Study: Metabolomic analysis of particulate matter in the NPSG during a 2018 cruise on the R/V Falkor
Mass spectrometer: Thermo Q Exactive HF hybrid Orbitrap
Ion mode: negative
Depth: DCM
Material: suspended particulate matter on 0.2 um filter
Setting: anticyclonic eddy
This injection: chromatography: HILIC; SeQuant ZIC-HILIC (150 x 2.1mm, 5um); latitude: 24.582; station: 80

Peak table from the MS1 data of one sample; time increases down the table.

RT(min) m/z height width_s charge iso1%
0.10 173.082 5.9e5 3 - -
0.10 110.024 5.5e5 7 - -
0.10 96.969 5.4e5 8 - -
0.10 138.019 5.3e5 7 - -
0.10 100.003 5.2e5 4 - -
0.10 159.030 4.9e5 4 - -
0.10 112.039 4.1e5 5 - -
0.10 271.228 3.6e5 4 - -
0.10 169.051 3.4e5 4 - -
0.10 269.249 3.3e5 8 - -
0.10 183.067 3.1e5 3 - -
0.10 313.239 2.9e5 5 - -
0.10 164.082 2.5e5 4 - -
0.10 165.041 2.2e5 7 - -
0.10 143.034 2.1e5 24 - -
0.10 241.217 2.0e5 5 - -
0.10 155.035 2.0e5 4 - -
0.10 197.082 1.9e5 4 - -
0.10 141.019 1.6e5 5 - -
0.10 113.023 1.6e5 21 - -
0.13 89.023 6.6e5 6 - -
0.13 68.994 5.5e5 9 - -
0.13 115.003 5.4e5 12 - -
0.13 242.176 5.4e5 6 - -
0.13 72.008 4.6e5 13 - -
0.13 305.082 4.5e5 5 - -
0.13 115.039 4.3e5 37 - -
0.13 112.998 2.8e5 24 - -
0.13 137.023 2.5e5 5 - -
0.13 215.051 2.4e5 6 - -
0.13 135.044 2.1e5 8 - -
0.13 99.008 1.4e5 8 - -
0.15 133.013 6.4e5 5 - -
0.15 100.984 5.6e5 8 - -
0.15 227.201 4.9e5 6 - -
0.15 180.989 4.8e5 21 - -
0.15 265.148 4.5e5 4 - -
0.15 101.023 4.0e5 43 - -
0.15 144.991 3.5e5 18 - -
0.15 80.011 2.8e5 19 - -
0.15 84.989 2.7e5 34 - -
0.15 83.049 1.4e5 9 - -
0.15 127.075 1.1e5 6 - -
0.16 60.869 6.4e5 8 - -
0.16 244.985 3.1e5 32 - -
0.16 60.016 2.5e5 26 - -
0.16 61.026 1.8e5 5 - -
0.16 61.009 1.8e5 17 - -
0.16 287.113 1.4e5 16 - -
0.16 261.134 1.3e5 5 - -
0.16 192.911 1.2e5 14 - -
0.16 294.982 1.1e5 9 - -
0.18 60.983 7.0e5 10 - -
0.18 280.983 3.7e5 11 - -
0.18 257.939 2.8e5 30 - -
0.18 146.024 1.2e5 10 - -
0.18 305.124 1.2e5 4 - -
0.19 136.076 1.7e5 21 - -
0.19 60.974 1.6e5 33 - -
0.19 125.060 1.5e5 26 - -
0.19 144.007 1.2e5 5 - -
0.19 301.129 1.2e5 7 - -
0.19 180.957 1.0e5 6 - -
0.21 344.979 2.7e5 26 - -
0.21 343.995 1.9e5 17 - -
0.21 92.995 1.1e5 27 - -
0.22 127.039 4.0e5 32 - -
0.22 227.406 2.4e5 6 - -
0.22 123.901 1.9e5 14 - -
0.22 200.173 1.5e5 7 - -
0.22 169.086 1.2e5 8 - -
0.24 92.024 6.8e5 4 - -
0.24 82.040 5.5e5 7 - -
0.24 120.056 4.6e5 4 - -
0.24 148.051 4.6e5 5 - -
0.24 134.035 3.5e5 3 - -
0.24 136.051 3.2e5 7 - -
0.24 111.055 2.9e5 6 - -
0.24 331.000 2.9e5 30 - -
0.24 124.051 2.8e5 6 - -
0.24 110.035 2.7e5 5 - -
0.24 243.087 1.5e5 17 - -
0.26 60.869 6.7e5 7 - -
0.26 101.060 4.3e5 67 - -
0.26 199.133 1.8e5 32 - -
0.26 61.037 1.7e5 7 - -
0.26 132.983 1.2e5 10 - -
0.27 199.097 2.0e5 21 - -
0.27 299.150 1.9e5 21 - -
0.27 124.998 1.4e5 12 - -
0.27 285.134 1.3e5 11 - -
0.29 290.133 1.8e5 34 - -
0.29 227.092 1.5e5 14 - -
0.30 215.165 1.4e5 25 - -
0.32 227.402 2.3e5 22 - -
0.33 97.028 1.2e5 6 - -
0.33 225.113 1.1e5 14 - -
0.35 61.027 3.3e5 34 - -
0.35 195.905 2.9e5 44 - -
0.35 145.086 9.5e4 10 - -
